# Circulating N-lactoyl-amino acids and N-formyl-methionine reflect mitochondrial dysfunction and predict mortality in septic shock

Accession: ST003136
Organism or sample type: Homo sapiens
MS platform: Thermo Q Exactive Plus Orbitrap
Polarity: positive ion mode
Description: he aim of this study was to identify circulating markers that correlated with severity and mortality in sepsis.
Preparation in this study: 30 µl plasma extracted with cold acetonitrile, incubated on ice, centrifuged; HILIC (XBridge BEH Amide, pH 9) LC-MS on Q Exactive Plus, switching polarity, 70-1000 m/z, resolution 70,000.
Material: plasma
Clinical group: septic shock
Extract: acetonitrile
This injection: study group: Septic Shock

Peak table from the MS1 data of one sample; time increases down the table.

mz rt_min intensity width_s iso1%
102.046 4.13 1.7e5 7 -
782.568 4.13 1.5e5 15 50
220.044 4.13 1.4e5 7 -
666.385 4.13 1.4e5 6 -
342.212 4.13 1.3e5 5 -
668.398 4.13 1.3e5 5 -
371.123 4.13 1.2e5 5 -
306.986 4.13 1.1e5 12 -
257.113 4.13 1.0e5 6 -
128.107 4.13 1.0e5 16 -
826.020 4.13 9.5e4 7 -
625.322 4.13 9.3e4 14 -
641.317 4.13 9.3e4 14 -
92.037 4.13 8.3e4 39 -
85.076 4.13 6.6e4 12 -
643.332 4.13 6.5e4 12 -
244.062 4.13 6.5e4 7 -
784.582 4.13 6.0e4 19 -
810.599 4.13 5.8e4 16 -
165.078 4.13 5.8e4 8 -
306.125 4.13 5.6e4 11 -
617.330 4.13 5.5e4 9 -
241.105 4.13 4.9e4 9 -
220.064 4.15 8.0e5 8 8
247.048 4.15 7.4e5 7 13
319.069 4.15 6.8e5 6 -
130.050 4.15 5.9e5 8 -
446.192 4.15 5.3e5 5 -
275.124 4.15 4.7e5 7 -
339.166 4.15 4.6e5 6 -
74.071 4.15 3.5e5 7 -
794.467 4.15 3.3e5 6 53
534.311 4.15 2.7e5 5 -
477.213 4.15 2.1e5 12 25
150.055 4.15 1.8e5 6 -
578.338 4.15 1.7e5 5 -
297.105 4.15 1.7e5 6 -
385.142 4.15 1.6e5 5 -
234.167 4.15 1.6e5 7 -
95.068 4.15 1.5e5 7 -
440.116 4.15 1.2e5 6 -
147.076 4.15 1.1e5 7 -
185.056 4.15 1.1e5 7 -
228.026 4.15 1.0e5 9 -
214.087 4.15 1.0e5 6 -
397.110 4.15 9.8e4 6 -
226.024 4.15 9.3e4 8 -
759.572 4.15 9.1e4 18 -
188.034 4.15 7.3e4 8 -
191.081 4.15 6.4e4 12 -
88.039 4.15 6.1e4 13 -
470.094 4.15 5.9e4 10 -
806.567 4.15 5.3e4 14 -
483.123 4.15 5.3e4 5 -
608.343 4.15 5.3e4 7 -
253.056 4.17 8.3e5 8 12
646.415 4.17 6.2e5 7 43
490.285 4.17 3.8e5 6 27
242.046 4.17 3.0e5 6 -
651.370 4.17 3.0e5 7 40
85.028 4.17 2.9e5 7 -
451.136 4.17 2.7e5 10 23
615.315 4.17 2.1e5 8 43
399.325 4.17 1.6e5 5 -
206.045 4.17 1.6e5 8 -
261.094 4.17 1.4e5 9 -
337.142 4.17 1.4e5 15 -
629.388 4.17 1.3e5 6 -
664.368 4.17 1.3e5 5 -
173.081 4.17 1.3e5 7 -
673.352 4.17 1.2e5 5 -
164.070 4.17 1.0e5 12 -
654.228 4.17 9.1e4 9 -
268.008 4.17 8.7e4 7 -
203.053 4.17 8.0e4 12 -
176.139 4.17 8.0e4 18 -
97.065 4.17 7.5e4 9 -
214.047 4.17 7.2e4 5 -
161.071 4.17 6.6e4 8 -
317.161 4.17 4.9e4 14 -
154.050 4.19 1.0e6 5 -
256.118 4.19 9.1e5 6 10
154.061 4.19 5.6e5 6 -
446.259 4.19 4.4e5 6 -
632.363 4.19 1.4e5 7 -
149.019 4.19 1.4e5 7 -
131.081 4.19 9.9e4 13 -
233.152 4.19 9.4e4 7 -
284.064 4.19 8.4e4 5 -
185.128 4.19 6.6e4 9 -
170.064 4.19 6.2e4 13 -
304.161 4.21 3.5e5 7 -
268.090 4.21 3.0e5 7 -
326.145 4.21 2.5e5 8 -
589.301 4.21 2.3e5 11 43
287.160 4.21 1.8e5 11 -
223.020 4.21 1.7e5 7 -
528.244 4.21 1.6e5 7 -
248.077 4.21 1.4e5 8 -
727.984 4.21 1.1e5 6 -
